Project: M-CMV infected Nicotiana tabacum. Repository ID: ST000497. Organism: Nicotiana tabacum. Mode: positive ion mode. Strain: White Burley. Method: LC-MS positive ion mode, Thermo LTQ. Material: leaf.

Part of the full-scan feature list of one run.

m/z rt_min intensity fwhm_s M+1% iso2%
376.2 3.86 3.3e4 2 - -
383.3 3.86 3.2e4 2 - -
361.3 3.86 3.0e4 2 - -
382.3 3.86 2.6e4 2 - -
463.6 3.86 2.2e4 7 - -
406.2 3.86 2.1e4 3 - -
259.2 3.86 2.1e4 3 - -
381.4 3.86 1.5e4 3 - -
533.1 3.86 1.4e4 4 - -
188.1 3.87 3.4e4 4 - -
341.3 3.87 1.8e4 2 - -
237.1 3.87 1.6e4 4 - -
393.3 3.87 6.6e4 2 34 -
218.0 3.87 4.1e4 6 - -
371.1 3.87 2.5e4 2 - -
445.3 3.87 2.4e4 3 - -
446.1 3.87 1.9e4 4 - -
554.1 3.87 1.4e4 8 - -
186.1 3.88 4.9e4 15 - -
295.3 3.88 3.7e4 3 - -
387.3 3.88 3.0e4 2 - -
397.4 3.88 2.7e4 3 - -
257.5 3.88 1.4e4 3 - -
315.4 3.88 1.3e4 3 - -
398.4 3.88 1.3e4 6 - -
821.2 3.89 7.1e4 3 61 -
838.9 3.89 4.5e4 2 - -
843.4 3.89 3.2e4 3 49 -
392.2 3.89 2.2e4 3 - -
956.3 3.89 1.8e4 4 - -
335.3 3.89 1.4e4 4 - -
612.8 3.89 1.3e4 3 - -
313.2 3.90 3.1e4 3 - -
336.3 3.90 2.0e4 2 - -
756.7 3.90 1.6e4 9 - -
513.3 3.90 1.5e4 6 - -
120.0 3.90 1.4e4 32 - -
389.3 3.90 5.6e4 3 - -
472.3 3.90 4.9e4 2 - -
390.4 3.90 3.1e4 3 - -
468.1 3.90 2.9e4 3 39 -
495.1 3.90 2.4e4 2 51 -
501.4 3.90 2.2e4 4 49 -
471.2 3.90 1.9e4 3 - -
511.5 3.90 1.4e4 3 - -
451.2 3.91 3.0e4 3 - -
620.1 3.91 2.9e4 2 - -
767.3 3.91 2.0e4 2 56 -
510.3 3.91 1.9e4 3 - -
217.1 3.92 5.5e4 4 - -
216.2 3.92 2.6e4 4 - -
250.2 3.92 2.4e4 3 - -
372.3 3.92 1.7e4 3 - -
415.4 3.92 1.7e4 5 - -
619.4 3.92 1.5e4 3 - -
171.1 3.92 6.2e4 3 - -
467.4 3.92 3.1e4 2 - -
462.0 3.92 1.5e4 7 - -
518.1 3.92 1.4e4 3 - -
505.3 3.92 1.4e4 13 - -
519.1 3.93 2.9e4 3 - -
476.5 3.93 2.5e4 2 - -
477.5 3.93 1.9e4 2 - -
478.4 3.93 1.8e4 4 - -
520.1 3.93 1.6e4 10 - -
405.3 3.93 1.5e4 4 - -
341.3 3.94 2.3e4 3 - -
805.0 3.94 1.8e4 4 - -
362.2 3.95 3.6e4 2 - -
363.3 3.95 2.3e4 3 - -
778.6 3.95 2.1e4 4 - -
179.2 3.95 1.9e4 13 - -
413.3 3.95 1.8e4 5 - -
754.6 3.95 2.1e4 3 55 -
352.1 3.95 2.1e4 3 - -
880.3 3.95 1.4e4 3 - -
314.2 3.95 1.3e4 3 - -
355.2 3.96 3.7e4 2 - -
356.3 3.96 3.3e4 3 - -
333.3 3.96 3.2e4 2 - -
317.2 3.96 2.2e4 2 - -
340.3 3.96 1.9e4 3 - -
350.2 3.96 1.8e4 3 - -
433.4 3.96 1.8e4 3 41 -
339.4 3.96 1.5e4 4 - -
549.0 3.96 1.3e4 3 - -
351.2 3.96 3.8e4 3 - -
238.2 3.96 3.0e4 3 - -
306.0 3.96 2.8e4 3 - -
399.1 3.96 2.2e4 3 - -
524.4 3.96 2.2e4 3 - -
357.4 3.96 2.1e4 3 - -
310.2 3.96 2.0e4 2 - -
440.7 3.96 1.9e4 5 - -
332.3 3.96 1.7e4 4 - -
452.3 3.96 1.4e4 3 - -
495.1 3.96 1.4e4 2 - -
880.0 3.96 1.4e4 4 - -
367.3 3.96 1.4e4 7 - -
489.4 3.97 2.2e4 3 - -
